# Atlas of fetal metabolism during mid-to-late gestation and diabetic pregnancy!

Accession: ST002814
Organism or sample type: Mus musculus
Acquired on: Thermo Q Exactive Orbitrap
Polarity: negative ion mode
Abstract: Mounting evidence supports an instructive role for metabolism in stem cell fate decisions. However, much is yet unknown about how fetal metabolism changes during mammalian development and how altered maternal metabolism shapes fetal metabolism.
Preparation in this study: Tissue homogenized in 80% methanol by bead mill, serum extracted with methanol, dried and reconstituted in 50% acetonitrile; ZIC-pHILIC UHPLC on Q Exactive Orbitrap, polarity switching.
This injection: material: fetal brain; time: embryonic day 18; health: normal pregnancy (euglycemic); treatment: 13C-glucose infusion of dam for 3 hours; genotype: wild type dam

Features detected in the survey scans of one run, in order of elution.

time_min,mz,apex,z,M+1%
6.74,131.0440,6.1e4,-,-
6.74,371.1333,5.4e4,-,-
6.74,214.9938,5.3e4,-,-
6.74,418.1088,5.3e4,-,-
6.74,364.9818,5.1e4,-,-
6.74,285.0432,5.0e4,-,-
6.74,295.0507,4.9e4,-,-
6.74,363.0197,4.7e4,-,-
6.74,346.0691,4.4e4,-,-
6.74,132.0644,4.0e4,-,-
6.74,232.9224,3.9e4,-,-
6.74,500.1212,3.8e4,-,-
6.74,373.0956,3.5e4,-,-
6.74,222.0630,3.4e4,-,-
6.74,222.0536,3.0e4,-,-
6.74,519.1820,3.0e4,-,-
6.74,390.9782,2.5e4,-,-
6.74,211.9290,2.5e4,-,-
6.74,406.8988,2.1e4,-,-
6.74,382.9922,2.0e4,-,-
6.79,195.0084,1.6e5,-,-
6.79,187.0896,1.5e5,-,-
6.79,247.0383,1.5e5,-,-
6.79,311.1060,1.4e5,-,-
6.79,292.0139,1.4e5,-,-
6.79,288.1178,1.3e5,1,22
6.79,118.0345,1.3e5,-,-
6.79,381.0280,1.3e5,-,-
6.79,158.0413,9.1e4,-,-
6.79,118.0444,8.4e4,-,-
6.79,329.1359,7.2e4,-,-
6.79,299.9995,6.4e4,-,-
6.79,247.0481,6.4e4,-,-
6.79,227.1013,6.2e4,-,-
6.79,274.1751,6.2e4,-,-
6.79,227.0036,6.0e4,-,-
6.79,306.1476,5.1e4,-,-
6.79,381.0813,5.1e4,-,-
6.79,184.0796,4.4e4,-,-
6.79,318.0097,4.3e4,-,-
6.79,246.0178,4.2e4,-,-
6.79,344.1071,4.1e4,-,-
6.79,88.0020,4.0e4,-,-
6.79,118.0428,3.8e4,-,-
6.79,259.0764,3.6e4,-,-
6.79,190.9887,3.5e4,-,-
6.79,228.0619,3.4e4,-,-
6.79,203.1016,3.3e4,-,-
6.79,248.0689,3.0e4,-,-
6.79,429.1485,2.8e4,-,-
6.79,72.9913,2.7e4,-,-
6.79,247.0020,2.7e4,-,-
6.79,94.9910,2.6e4,-,-
6.79,215.0541,2.5e4,-,-
6.79,313.0015,2.4e4,-,-
6.79,158.0286,2.3e4,-,-
6.79,228.9534,2.3e4,-,-
6.79,186.0862,2.0e4,-,-
6.84,385.1124,1.8e5,1,20
6.84,299.0222,1.4e5,-,-
6.84,74.0229,1.3e5,-,-
6.84,72.0073,1.3e5,-,-
6.84,300.1177,1.1e5,-,-
6.84,144.0042,1.1e5,-,-
6.84,256.0475,9.9e4,-,-
6.84,146.0435,9.7e4,-,-
6.84,322.0923,8.8e4,-,-
6.84,391.1064,8.3e4,-,-
6.84,114.0288,8.3e4,-,-
6.84,328.1221,8.2e4,-,-
6.84,376.9989,7.5e4,-,-
6.84,227.0333,6.9e4,-,-
6.84,245.0049,6.8e4,-,-
6.84,377.1270,5.6e4,-,-
6.84,209.0644,5.5e4,-,-
6.84,395.0090,5.5e4,-,-
6.84,368.1213,5.0e4,-,-
6.84,134.0437,4.6e4,-,-
6.84,384.1163,4.5e4,-,-
6.84,319.0006,4.4e4,-,-
6.84,119.0459,4.4e4,-,-
6.84,177.0383,4.2e4,-,-
6.84,320.9988,4.1e4,-,-
6.84,140.0307,4.0e4,-,-
6.84,179.0167,4.0e4,-,-
6.84,97.0023,3.8e4,-,-
6.84,321.0455,3.2e4,-,-
6.84,321.0942,2.8e4,-,-
6.84,191.0367,2.3e4,-,-
6.84,337.0384,2.3e4,-,-
6.84,74.9919,2.2e4,-,-
6.84,164.9529,2.1e4,-,-
6.84,166.0757,1.7e4,-,-
6.89,401.0538,1.6e5,1,13
6.89,431.1004,1.3e5,-,-
6.89,309.0914,1.3e5,-,-
6.89,149.0433,1.2e5,-,-
6.89,201.0689,1.1e5,-,-
6.89,195.0183,1.1e5,-,-
6.89,302.0705,9.2e4,-,-
